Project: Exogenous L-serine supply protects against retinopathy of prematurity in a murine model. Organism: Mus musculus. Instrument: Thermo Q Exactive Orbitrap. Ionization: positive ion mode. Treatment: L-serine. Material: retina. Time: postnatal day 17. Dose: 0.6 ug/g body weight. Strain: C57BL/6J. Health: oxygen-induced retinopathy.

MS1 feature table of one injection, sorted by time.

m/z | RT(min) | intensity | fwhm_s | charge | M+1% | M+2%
132.1045 | 13.46 | 2.7e4 | 14 | - | - | -
352.1160 | 13.46 | 2.2e4 | 5 | - | - | -
202.0887 | 13.48 | 2.9e4 | 5 | - | - | -
88.1125 | 13.48 | 2.7e4 | 98 | - | - | -
257.0885 | 13.48 | 2.3e4 | 9 | - | - | -
148.0791 | 13.48 | 2.1e4 | 11 | - | - | -
325.0913 | 13.51 | 8.1e4 | 10 | - | - | -
108.0557 | 13.51 | 6.8e4 | 65 | - | - | -
363.9974 | 13.51 | 4.9e4 | 7 | - | - | -
318.1758 | 13.51 | 4.9e4 | 12 | - | - | -
145.0130 | 13.51 | 3.1e4 | 45 | - | - | -
116.0634 | 13.51 | 3.0e4 | 32 | - | - | -
192.0316 | 13.51 | 2.8e4 | 9 | - | - | -
291.0703 | 13.51 | 2.2e4 | 14 | - | - | -
246.0784 | 13.53 | 1.2e5 | 11 | - | - | -
105.9536 | 13.53 | 5.9e4 | 24 | - | - | -
385.0574 | 13.53 | 5.2e4 | 10 | - | - | -
347.0733 | 13.53 | 4.3e4 | 8 | - | - | -
342.0153 | 13.53 | 4.2e4 | 10 | - | - | -
310.1304 | 13.53 | 2.2e4 | 15 | - | - | -
389.1200 | 13.55 | 8.1e4 | 11 | - | - | -
183.9357 | 13.55 | 6.4e4 | 15 | - | - | -
207.0578 | 13.55 | 3.1e4 | 6 | - | - | -
91.0294 | 13.58 | 4.5e4 | 54 | - | - | -
78.3583 | 13.58 | 4.4e4 | 20 | - | - | -
198.0881 | 13.58 | 4.0e4 | 20 | - | - | -
246.1438 | 13.58 | 3.9e4 | 10 | - | - | -
451.1413 | 13.58 | 3.9e4 | 16 | - | - | -
184.7605 | 13.58 | 3.2e4 | 20 | - | - | -
133.9978 | 13.58 | 3.0e4 | 24 | - | - | -
432.2192 | 13.58 | 3.0e4 | 11 | - | - | -
69.8942 | 13.58 | 2.9e4 | 24 | - | - | -
99.0555 | 13.58 | 2.8e4 | 20 | - | - | -
184.9659 | 13.58 | 2.2e4 | 6 | - | - | -
84.6807 | 13.60 | 5.2e4 | 10 | - | - | -
905.8289 | 13.60 | 2.8e4 | 25 | - | - | -
489.7712 | 13.60 | 2.4e4 | 10 | - | - | -
80.9736 | 13.60 | 2.2e4 | 16 | - | - | -
140.0103 | 13.62 | 1.0e5 | 20 | - | - | -
166.0623 | 13.62 | 6.8e4 | 19 | - | - | -
183.3800 | 13.62 | 5.4e4 | 11 | - | - | -
162.0869 | 13.62 | 4.2e4 | 11 | - | - | -
636.1436 | 13.62 | 3.9e4 | 11 | - | - | -
157.2608 | 13.62 | 2.9e4 | 13 | - | - | -
167.0698 | 13.62 | 2.8e4 | 18 | - | - | -
115.5387 | 13.62 | 2.7e4 | 25 | - | - | -
69.8675 | 13.62 | 2.2e4 | 15 | - | - | -
263.0491 | 13.64 | 2.0e5 | 32 | - | - | -
796.2229 | 13.64 | 1.6e5 | 11 | 1 | 30 | -
372.1227 | 13.64 | 1.3e5 | 16 | 1 | 14 | -
103.9556 | 13.64 | 8.1e4 | 19 | - | - | -
184.2531 | 13.64 | 7.2e4 | 13 | - | - | -
250.0369 | 13.64 | 6.9e4 | 22 | - | - | -
556.1361 | 13.64 | 4.5e4 | 8 | - | - | -
78.3579 | 13.64 | 4.3e4 | 14 | - | - | -
353.8395 | 13.64 | 4.0e4 | 16 | - | - | -
574.7999 | 13.64 | 3.9e4 | 13 | - | - | -
141.1382 | 13.64 | 3.8e4 | 26 | - | - | -
100.6471 | 13.64 | 3.6e4 | 16 | - | - | -
184.0370 | 13.64 | 3.5e4 | 16 | - | - | -
367.2650 | 13.64 | 3.0e4 | 21 | - | - | -
279.5755 | 13.64 | 2.6e4 | 19 | - | - | -
651.1125 | 13.64 | 2.4e4 | 11 | - | - | -
125.0820 | 13.64 | 2.2e4 | 11 | - | - | -
84.0812 | 13.64 | 2.1e4 | 11 | - | - | -
308.0798 | 13.67 | 2.2e5 | 8 | 2 | 33 | -
484.1146 | 13.67 | 1.0e5 | 9 | - | - | -
185.1208 | 13.67 | 7.7e4 | 19 | - | - | -
275.5663 | 13.67 | 4.1e4 | 9 | - | - | -
88.4583 | 13.67 | 3.9e4 | 13 | - | - | -
355.0729 | 13.67 | 3.8e4 | 8 | - | - | -
304.0964 | 13.67 | 2.8e4 | 11 | - | - | -
115.5378 | 13.67 | 2.8e4 | 19 | - | - | -
133.9967 | 13.67 | 2.8e4 | 15 | - | - | -
67.1587 | 13.67 | 2.7e4 | 14 | - | - | -
69.8931 | 13.67 | 2.5e4 | 19 | - | - | -
629.0531 | 13.67 | 2.5e4 | 23 | - | - | -
83.3703 | 13.67 | 2.3e4 | 16 | - | - | -
635.1394 | 13.70 | 1.0e5 | 14 | - | - | -
166.0258 | 13.70 | 7.1e4 | 9 | - | - | -
184.7690 | 13.70 | 5.3e4 | 15 | - | - | -
120.1018 | 13.70 | 5.2e4 | 11 | - | - | -
84.6819 | 13.70 | 3.9e4 | 17 | - | - | -
69.8937 | 13.70 | 3.7e4 | 16 | - | - | -
100.6460 | 13.70 | 3.2e4 | 11 | - | - | -
157.2608 | 13.70 | 3.0e4 | 14 | - | - | -
78.3271 | 13.70 | 2.7e4 | 24 | - | - | -
78.3593 | 13.70 | 2.4e4 | 17 | - | - | -
202.9763 | 13.72 | 7.3e4 | 27 | - | - | -
78.3588 | 13.72 | 4.4e4 | 16 | - | - | -
818.2039 | 13.72 | 3.9e4 | 12 | - | - | -
88.4591 | 13.72 | 3.9e4 | 18 | - | - | -
462.1588 | 13.72 | 2.9e4 | 23 | - | - | -
629.0451 | 13.72 | 2.6e4 | 20 | - | - | -
78.3600 | 13.72 | 2.6e4 | 21 | - | - | -
382.0739 | 13.72 | 2.1e4 | 13 | - | - | -
183.3801 | 13.74 | 5.6e4 | 4 | - | - | -
261.9724 | 13.74 | 3.0e4 | 28 | - | - | -
144.9498 | 13.74 | 2.9e4 | 40 | - | - | -
78.3277 | 13.74 | 2.2e4 | 18 | - | - | -
88.3988 | 13.74 | 2.1e4 | 14 | - | - | -
304.1605 | 13.76 | 4.9e4 | 8 | - | - | -
84.6817 | 13.76 | 4.0e4 | 8 | - | - | -
221.8776 | 13.76 | 3.3e4 | 13 | - | - | -
88.4597 | 13.76 | 3.3e4 | 22 | - | - | -
183.3881 | 13.76 | 3.3e4 | 20 | - | - | -
385.0579 | 13.76 | 2.9e4 | 18 | - | - | -
184.0159 | 13.76 | 2.9e4 | 25 | - | - | -
103.0756 | 13.76 | 2.9e4 | 107 | - | - | -
171.1373 | 13.76 | 2.8e4 | 11 | - | - | -
627.0961 | 13.76 | 2.7e4 | 15 | - | - | -
111.0747 | 13.76 | 2.4e4 | 14 | - | - | -
347.2416 | 13.76 | 2.3e4 | 16 | - | - | -
444.0304 | 13.78 | 2.1e5 | 16 | - | - | -
203.0519 | 13.78 | 1.8e5 | 11 | - | - | -
210.0863 | 13.78 | 8.6e4 | 11 | - | - | -
410.1787 | 13.78 | 4.8e4 | 9 | - | - | -
198.0966 | 13.78 | 4.2e4 | 8 | - | - | -
134.0809 | 13.80 | 8.3e4 | 13 | - | - | -
181.1083 | 13.80 | 3.3e4 | 8 | - | - | -
185.0312 | 13.80 | 2.9e4 | 17 | - | - | -
98.0603 | 13.82 | 2.4e4 | 14 | - | - | -
243.0732 | 13.84 | 9.8e4 | 19 | - | - | -
342.0158 | 13.84 | 3.2e4 | 22 | - | - | -
426.1386 | 13.84 | 2.5e4 | 11 | - | - | -
223.0738 | 13.86 | 2.1e5 | 11 | - | - | -
222.0284 | 13.86 | 1.6e5 | 45 | - | - | -
389.1199 | 13.86 | 7.5e4 | 17 | - | - | -
268.1020 | 13.86 | 6.7e4 | 10 | - | - | -
88.0219 | 13.86 | 3.4e4 | 14 | - | - | -
245.0558 | 13.86 | 3.3e4 | 10 | - | - | -
249.0948 | 13.86 | 3.1e4 | 6 | - | - | -
445.0337 | 13.86 | 2.3e4 | 14 | - | - | -
340.0269 | 13.88 | 1.0e5 | 57 | - | - | -
184.1108 | 13.88 | 2.5e4 | 19 | - | - | -
172.1523 | 13.88 | 2.2e4 | 9 | - | - | -
290.1449 | 13.88 | 2.2e4 | 8 | - | - | -
105.9536 | 13.93 | 4.5e4 | 34 | - | - | -
145.0136 | 13.93 | 2.8e4 | 47 | - | - | -
284.0314 | 13.95 | 7.3e4 | 38 | - | - | -
246.1552 | 13.95 | 3.0e4 | 41 | - | - | -
103.9555 | 13.97 | 9.1e4 | 34 | - | - | -
115.0696 | 13.99 | 2.5e4 | 200 | - | - | -
424.1002 | 14.01 | 4.7e4 | 9 | - | - | -
406.1443 | 14.01 | 3.3e4 | 15 | - | - | -
262.1385 | 14.06 | 3.5e4 | 12 | - | - | -
522.2003 | 14.06 | 2.9e4 | 9 | - | - | -
250.0924 | 14.08 | 7.1e4 | 24 | - | - | -
527.1564 | 14.08 | 4.0e4 | 10 | - | - | -
174.0869 | 14.08 | 3.4e4 | 61 | - | - | -
363.9974 | 14.12 | 4.9e4 | 35 | - | - | -
144.9504 | 14.12 | 2.7e4 | 33 | - | - | -
329.1556 | 14.12 | 2.4e4 | 9 | - | - | -
298.0958 | 14.12 | 2.4e4 | 29 | - | - | -
164.0078 | 14.14 | 2.2e4 | 82 | - | - | -
309.1366 | 14.19 | 2.4e4 | 31 | - | - | -
276.1543 | 14.25 | 1.7e5 | 10 | 1 | 12 | -
218.1491 | 14.28 | 2.6e4 | 31 | - | - | -
371.6030 | 14.30 | 1.7e5 | 10 | 2 | 33 | -
742.1984 | 14.30 | 1.3e5 | 7 | 1 | 24 | -
103.9553 | 14.30 | 7.0e4 | 12 | - | - | -
456.1213 | 14.30 | 3.5e4 | 7 | - | - | -
764.1809 | 14.30 | 2.6e4 | 8 | 1 | 30 | -
156.1014 | 14.35 | 2.2e5 | 15 | 1 | 5 | -
136.0615 | 14.35 | 1.2e5 | 91 | 1 | 6 | -
105.9536 | 14.35 | 3.8e4 | 33 | - | - | -
102.0916 | 14.37 | 2.7e4 | 140 | - | - | -
145.0130 | 14.37 | 2.3e4 | 12 | - | - | -
120.1019 | 14.42 | 1.5e5 | 37 | - | - | -
218.1240 | 14.44 | 2.8e4 | 10 | - | - | -
118.0862 | 14.48 | 1.0e5 | 45 | 1 | 5 | -
241.1285 | 14.48 | 1.0e5 | 11 | 1 | 11 | -
225.1225 | 14.48 | 2.6e4 | 14 | - | - | -
129.1021 | 14.51 | 5.2e4 | 41 | - | - | -
462.1932 | 14.55 | 2.8e4 | 11 | - | - | -
247.1391 | 14.55 | 2.4e4 | 10 | - | - | -
144.9507 | 14.55 | 2.2e4 | 26 | - | - | -
219.1331 | 14.58 | 7.5e4 | 10 | - | - | -
215.0154 | 14.62 | 8.8e4 | 96 | - | - | -
103.9554 | 14.62 | 7.7e4 | 25 | - | - | -
232.1396 | 14.65 | 2.8e4 | 21 | - | - | -
145.0138 | 14.65 | 2.4e4 | 18 | - | - | -
190.1178 | 14.67 | 3.0e4 | 10 | - | - | -
184.1169 | 14.71 | 4.4e4 | 11 | - | - | -
184.1187 | 14.76 | 5.0e4 | 7 | - | - | -
486.0618 | 14.83 | 5.7e4 | 8 | - | - | -
184.0269 | 14.83 | 5.6e4 | 10 | - | - | -
184.1172 | 14.83 | 5.2e4 | 11 | - | - | -
542.0571 | 14.83 | 3.3e4 | 7 | - | - | -
384.1135 | 14.83 | 2.9e4 | 8 | - | - | -
252.0717 | 14.83 | 2.3e4 | 8 | - | - | -
537.0970 | 14.85 | 1.0e5 | 11 | 2 | 35 | -
548.0878 | 14.85 | 2.4e4 | 10 | 2 | 38 | -
105.9536 | 14.88 | 3.7e4 | 23 | - | - | -
184.0282 | 14.97 | 3.1e4 | 12 | - | - | -
144.9506 | 14.97 | 2.4e4 | 22 | - | - | -
176.9610 | 14.99 | 8.4e4 | 102 | - | - | -
284.2938 | 15.01 | 5.6e4 | 325 | - | - | -
126.0912 | 15.01 | 2.8e4 | 28 | - | - | -
184.1186 | 15.04 | 3.3e4 | 22 | - | - | -
